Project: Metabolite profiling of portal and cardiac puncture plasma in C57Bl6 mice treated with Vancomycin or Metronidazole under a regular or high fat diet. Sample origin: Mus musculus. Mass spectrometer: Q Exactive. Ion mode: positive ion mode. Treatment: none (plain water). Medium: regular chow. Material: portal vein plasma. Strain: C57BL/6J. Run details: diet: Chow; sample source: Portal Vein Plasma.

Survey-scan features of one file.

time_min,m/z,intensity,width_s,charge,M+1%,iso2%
9.52,738.441,3.4e5,7,-,-,-
9.53,132.076,3.6e5,6,-,-,-
9.53,185.068,3.5e5,4,-,-,-
9.53,694.415,3.1e5,9,1,34,-
9.53,129.101,1.4e6,3,1,7,-
9.54,84.080,1.6e6,3,1,5,-
9.54,191.075,4.8e5,5,-,-,-
9.54,231.063,3.7e5,5,-,-,-
9.54,170.091,6.0e5,6,1,11,-
9.54,498.641,4.1e5,7,-,-,-
9.54,738.943,2.3e5,7,2,77,-
9.55,102.127,2.3e6,1,-,-,-
9.55,204.133,8.0e5,7,-,-,-
9.56,205.153,5.8e5,3,1,15,-
9.56,498.307,4.8e5,7,-,-,-
9.56,226.115,3.9e5,4,-,-,-
9.57,217.153,2.7e5,3,-,-,-
9.58,143.081,2.6e6,3,-,-,-
9.58,102.127,2.3e6,2,-,-,-
9.58,309.163,3.6e5,6,1,13,-
9.59,163.132,7.3e5,133,-,-,-
9.60,203.138,4.5e5,4,1,9,-
9.60,246.154,4.1e5,4,1,10,-
9.60,125.985,1.7e6,10,-,-,-
9.60,127.105,3.4e5,1,-,-,-
9.61,167.012,1.9e6,7,-,-,-
9.61,102.127,2.1e6,2,-,-,-
9.64,109.075,8.6e5,2,1,7,-
9.65,127.105,1.5e6,4,1,3,-
9.66,127.099,2.3e5,4,1,5,-
9.66,118.085,4.7e5,3,-,-,-
9.67,191.138,1.1e6,4,1,9,-
9.67,188.127,1.0e6,13,1,10,-
9.67,84.959,3.1e5,25,-,-,-
9.67,102.127,2.4e6,6,-,-,-
9.68,144.101,1.2e6,4,-,-,-
9.69,167.012,1.6e6,2,-,-,-
9.69,512.982,4.9e5,9,3,72,-
9.69,122.070,1.0e6,5,1,6,-
9.69,144.047,2.0e5,5,-,-,-
9.70,75.099,4.5e5,2,-,-,-
9.70,118.085,4.3e5,1,-,-,-
9.71,260.170,3.5e5,5,1,16,-
9.72,138.102,2.0e5,4,1,9,-
9.73,118.085,4.1e5,3,-,-,-
9.74,176.091,5.7e5,4,1,8,-
9.76,178.085,2.5e5,4,-,-,-
9.77,167.012,1.5e6,4,-,-,-
9.77,125.985,1.4e6,3,-,-,-
9.78,527.992,3.0e5,8,-,-,-
9.78,161.127,2.9e6,1,-,-,-
9.79,126.102,5.3e5,3,-,-,-
9.80,167.012,1.4e6,3,-,-,-
9.80,174.159,3.0e5,8,-,-,-
9.81,102.127,2.2e6,6,-,-,-
9.81,118.085,4.1e5,5,-,-,-
9.81,527.658,3.4e5,9,-,-,-
9.81,125.985,1.3e6,3,-,-,-
9.82,435.110,1.5e6,4,1,20,10
9.82,413.128,2.8e6,4,1,19,8
9.82,102.127,2.2e6,4,-,-,-
9.82,148.042,2.9e5,4,1,7,7
9.82,451.084,2.6e5,4,1,20,13
9.83,207.068,1.1e6,4,2,18,-
9.87,125.985,1.4e6,2,-,-,-
9.88,171.148,7.1e5,31,-,-,-
9.89,170.091,4.2e5,2,-,-,-
9.89,276.153,2.3e5,6,1,15,-
9.92,170.091,1.4e6,2,-,-,-
9.92,227.112,7.6e5,5,1,11,-
9.93,102.127,2.2e6,5,-,-,-
9.93,75.099,4.6e5,6,-,-,-
9.94,167.012,1.4e6,4,-,-,-
9.94,542.333,2.8e5,9,3,75,-
9.94,241.153,8.8e5,8,-,-,-
9.95,272.088,2.6e5,6,-,-,-
9.96,125.985,1.3e6,3,-,-,-
9.96,373.216,3.5e5,6,1,13,-
9.96,404.172,5.4e5,4,1,24,5
9.99,102.127,2.2e6,2,-,-,-
9.99,125.985,1.2e6,2,-,-,-
10.00,244.110,2.7e5,5,1,16,-
10.01,171.095,3.9e5,9,1,7,-
10.02,75.099,4.4e5,3,-,-,-
10.03,167.012,1.2e6,1,-,-,-
10.03,527.658,2.2e5,12,1,19,-
10.03,192.073,2.0e5,8,-,-,-
10.04,102.127,2.2e6,3,-,-,-
10.04,84.959,2.1e5,1,-,-,-
10.04,122.546,2.0e5,1,-,-,-
10.04,111.038,2.0e5,1,-,-,-
10.11,125.985,1.2e6,2,-,-,-
10.11,102.127,2.2e6,5,-,-,-
10.11,167.012,1.1e6,6,-,-,-
10.11,75.099,4.7e5,3,-,-,-
10.12,161.127,5.2e5,10,-,-,-
10.13,139.122,2.4e5,7,-,-,-
10.14,143.153,3.4e5,58,-,-,-
10.14,84.959,2.3e5,16,-,-,-
10.15,102.127,2.2e6,4,-,-,-
